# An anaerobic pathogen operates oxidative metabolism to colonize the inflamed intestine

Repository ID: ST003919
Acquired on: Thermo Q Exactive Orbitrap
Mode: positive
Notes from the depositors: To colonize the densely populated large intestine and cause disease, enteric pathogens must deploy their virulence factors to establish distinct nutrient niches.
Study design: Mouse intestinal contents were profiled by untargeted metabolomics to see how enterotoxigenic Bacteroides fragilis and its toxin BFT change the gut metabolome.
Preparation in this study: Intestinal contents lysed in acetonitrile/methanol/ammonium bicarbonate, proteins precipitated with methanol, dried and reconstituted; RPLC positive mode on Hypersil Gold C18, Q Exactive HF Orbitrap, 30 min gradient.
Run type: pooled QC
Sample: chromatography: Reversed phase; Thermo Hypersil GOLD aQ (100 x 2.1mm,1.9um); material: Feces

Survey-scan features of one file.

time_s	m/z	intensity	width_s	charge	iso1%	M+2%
66	622.2553	1.9e6	2	1	32	-
66	83.0496	1.9e6	3	-	-	-
66	255.1451	1.7e6	2	-	-	-
66	188.1212	1.2e6	3	-	-	-
66	206.1652	1.1e6	2	-	-	-
66	187.6236	1.1e6	5	-	-	-
66	232.1292	8.8e5	6	-	-	-
66	315.1127	8.3e5	3	-	-	-
66	173.1161	7.8e5	2	-	-	-
66	74.0964	7.6e5	4	-	-	-
66	379.1460	7.4e5	4	-	-	-
66	464.1624	7.1e5	5	-	-	-
66	430.1927	6.8e5	3	-	-	-
67	119.0833	2.1e6	2	-	-	-
67	318.1296	1.8e6	4	-	-	-
67	170.0925	1.6e6	3	-	-	-
67	448.1671	1.4e6	5	-	-	-
67	338.1821	1.3e6	2	-	-	-
67	374.2396	1.2e6	3	-	-	-
67	379.1822	8.7e5	3	-	-	-
67	442.1920	8.5e5	2	-	-	-
67	375.2352	7.7e5	3	-	-	-
67	784.3078	7.7e5	2	-	-	-
67	293.1173	7.3e5	5	-	-	-
67	404.2504	7.3e5	3	-	-	-
67	380.1663	7.3e5	2	-	-	-
67	427.1924	6.8e5	2	-	-	-
67	437.1876	6.7e5	2	-	-	-
67	445.1675	6.5e5	2	-	-	-
67	242.1134	3.0e6	6	-	-	-
67	383.2287	3.0e6	2	1	19	-
67	154.0499	2.0e6	3	-	-	-
67	434.1517	1.7e6	4	-	-	-
67	278.1235	1.4e6	4	-	-	-
67	204.0326	1.3e6	3	-	-	-
67	361.2074	1.3e6	4	-	-	-
67	344.1558	1.1e6	5	-	-	-
67	82.0656	9.6e5	3	-	-	-
67	116.1070	8.8e5	2	-	-	-
67	131.1036	7.8e5	4	-	-	-
